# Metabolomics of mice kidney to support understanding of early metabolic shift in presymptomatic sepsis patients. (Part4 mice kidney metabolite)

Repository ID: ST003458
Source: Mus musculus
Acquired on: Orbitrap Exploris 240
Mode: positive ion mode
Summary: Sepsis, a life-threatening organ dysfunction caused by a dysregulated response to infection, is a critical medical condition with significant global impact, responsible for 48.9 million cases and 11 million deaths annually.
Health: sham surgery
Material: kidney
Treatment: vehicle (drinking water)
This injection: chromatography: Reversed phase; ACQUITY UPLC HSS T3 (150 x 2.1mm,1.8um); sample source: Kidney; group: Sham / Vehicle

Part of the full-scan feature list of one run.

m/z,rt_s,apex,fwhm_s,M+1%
477.271,388,6.5e5,3,-
744.895,388,6.4e5,3,-
596.835,388,4.3e5,3,-
749.037,388,4.1e5,3,-
804.829,388,3.8e5,3,177
389.589,388,3.5e5,5,-
766.405,388,3.5e5,3,-
550.333,388,3.4e5,3,-
614.315,388,3.2e5,4,-
421.256,388,3.1e5,6,-
618.345,388,2.5e5,5,-
573.817,389,1.6e6,3,66
567.291,389,1.5e6,3,78
818.790,389,1.1e6,3,135
267.168,389,1.1e6,3,-
298.116,389,1.0e6,3,-
474.293,389,9.7e5,3,-
587.345,389,9.6e5,3,-
419.244,389,8.4e5,3,-
86.096,389,8.3e5,3,-
722.805,389,6.8e5,3,57
249.127,389,6.3e5,3,-
721.397,389,5.9e5,3,-
806.395,389,5.8e5,3,-
750.184,389,5.5e5,3,-
371.228,389,5.4e5,3,-
496.274,389,5.1e5,2,-
784.083,389,5.0e5,3,-
507.763,389,4.8e5,3,-
806.593,389,4.8e5,3,-
850.433,389,4.4e5,3,-
359.229,389,4.1e5,3,-
599.681,389,3.3e5,3,-
806.793,389,3.0e5,3,-
430.262,390,1.9e6,3,-
259.108,390,1.1e6,3,-
649.870,390,1.1e6,3,45
676.682,390,1.1e6,3,123
841.424,390,1.1e6,3,126
334.180,390,9.7e5,3,-
595.664,390,8.1e5,3,109
812.481,390,6.9e5,4,-
117.070,390,6.7e5,3,-
778.385,390,5.7e5,3,-
433.916,390,3.9e5,3,-
627.330,390,3.5e5,5,-
627.083,390,3.2e5,3,-
205.083,390,3.1e5,3,-
754.713,390,2.5e5,4,-
849.213,390,2.5e5,5,-
420.006,390,1.7e6,3,-
646.320,390,1.2e6,3,-
420.256,390,1.1e6,3,-
430.244,390,1.0e6,3,-
285.124,390,7.2e5,3,-
480.291,390,5.9e5,3,-
839.003,390,4.6e5,3,-
680.822,390,3.7e5,3,102
808.669,390,3.2e5,3,-
798.408,390,2.7e5,5,-
616.331,391,2.8e6,3,41
683.855,391,2.3e6,3,77
227.175,391,2.3e6,4,13
492.817,391,2.2e6,3,49
822.775,391,1.6e6,3,134
781.150,391,1.0e6,3,114
617.584,391,6.3e5,3,-
373.281,391,5.7e5,3,-
489.310,391,5.6e5,3,-
726.763,391,4.0e5,3,80
818.431,391,3.1e5,4,-
243.170,392,2.7e6,3,13
287.137,392,2.5e6,3,-
745.927,392,2.3e6,3,84
387.260,392,2.2e6,5,9
811.908,392,1.6e6,3,94
541.608,392,1.5e6,3,94
316.212,392,1.5e6,3,-
665.336,392,9.8e5,3,-
401.287,392,9.2e5,3,-
166.086,392,7.3e5,4,-
798.946,392,6.9e5,3,77
409.242,392,6.3e5,5,-
533.349,392,6.2e5,3,-
72.081,392,6.2e5,6,-
309.145,392,5.9e5,3,-
174.149,392,5.7e5,3,-
603.001,392,5.4e5,3,114
446.260,392,5.0e5,3,-
526.961,392,4.9e5,2,-
666.429,392,4.8e5,3,-
414.248,392,4.7e5,3,-
425.222,392,4.6e5,3,-
808.421,392,4.1e5,4,49
752.438,392,3.8e5,4,63
130.086,392,2.4e5,7,-
497.620,392,2.6e6,3,72
636.357,392,2.1e6,3,97
386.719,392,1.4e6,3,-
673.358,392,1.0e6,3,-
486.257,392,1.0e6,3,-
297.127,392,9.3e5,3,-
409.724,392,8.9e5,3,-
288.192,392,8.1e5,3,-
508.238,392,7.4e5,3,-
484.277,392,6.6e5,3,-
477.519,392,6.0e5,3,-
578.953,392,6.0e5,3,122
477.769,392,5.8e5,3,-
846.430,392,4.3e5,3,-
185.128,392,3.8e5,3,-
782.722,392,3.7e5,4,-
587.646,392,3.6e5,4,-
564.287,392,3.2e5,5,-
756.919,392,2.9e5,3,-
787.913,393,2.8e6,3,83
681.674,393,2.4e6,3,128
601.288,393,2.2e6,3,65
491.250,393,1.9e6,3,-
657.431,393,1.5e6,3,-
624.843,393,1.4e6,3,73
256.166,393,1.2e6,3,-
257.150,393,1.2e6,2,-
682.380,393,8.0e5,3,-
296.158,393,7.6e5,3,-
682.130,393,7.5e5,3,117
534.296,393,6.7e5,3,-
712.891,393,6.5e5,2,-
360.213,393,6.1e5,3,-
366.202,393,5.7e5,3,-
679.412,393,4.1e5,3,-
702.374,393,4.0e5,3,-
909.506,393,3.6e5,3,-
643.873,393,3.0e5,4,-
505.322,393,2.9e5,3,-
554.288,394,2.6e6,3,60
522.290,394,1.9e6,3,83
503.325,394,1.0e6,3,-
345.213,394,9.3e5,3,-
782.931,394,8.4e5,3,98
555.040,394,6.6e5,3,-
690.131,394,5.4e5,3,-
746.376,394,4.9e5,4,67
252.166,394,4.7e5,3,-
701.402,394,4.5e5,3,-
894.123,394,4.2e5,3,-
403.255,394,4.1e5,3,-
573.846,394,3.9e5,3,-
882.110,394,3.6e5,3,-
630.369,394,3.1e5,3,-
233.150,394,2.0e6,3,-
786.833,394,1.4e6,3,80
629.994,394,1.0e6,3,82
594.350,394,9.9e5,3,60
524.891,394,8.6e5,3,-
591.618,394,6.3e5,3,-
683.393,394,5.5e5,5,115
580.293,394,4.9e5,3,-
893.454,394,3.8e5,3,-
364.227,394,3.8e5,3,-
764.459,394,3.7e5,3,108
332.218,395,2.5e6,3,-
775.405,395,2.0e6,3,116
260.160,395,1.7e6,3,-
132.102,395,1.7e6,3,-
578.359,395,1.4e6,3,61
253.152,395,1.2e6,3,-
354.200,395,1.0e6,3,-
282.142,395,8.6e5,5,-
667.342,395,8.5e5,3,75
582.057,395,7.7e5,3,-
616.006,395,6.3e5,4,-
582.307,395,5.6e5,3,-
875.031,395,5.2e5,3,-
201.123,395,4.7e5,3,-
616.675,395,3.0e5,3,-
329.150,396,2.5e6,3,-
243.170,396,1.9e6,3,-
371.235,396,1.3e6,3,-
295.165,396,1.1e6,3,-
697.705,396,8.8e5,3,-
377.186,396,7.7e5,3,-
743.388,396,7.5e5,3,-
647.825,396,5.5e5,3,-
507.246,396,5.2e5,3,-
729.195,396,5.2e5,3,-
738.400,396,3.5e5,4,-
199.180,396,2.7e5,4,-
243.134,396,2.7e5,5,-
458.309,396,2.8e6,3,-
86.096,396,2.7e6,3,-
489.275,396,2.5e6,3,55
511.793,396,2.0e6,3,59
469.602,396,1.9e6,3,99
331.989,396,1.5e6,3,68
302.207,396,1.4e6,3,-
846.469,396,1.4e6,3,103
368.216,396,1.3e6,3,-
614.375,396,1.1e6,3,71
687.720,396,9.0e5,3,-
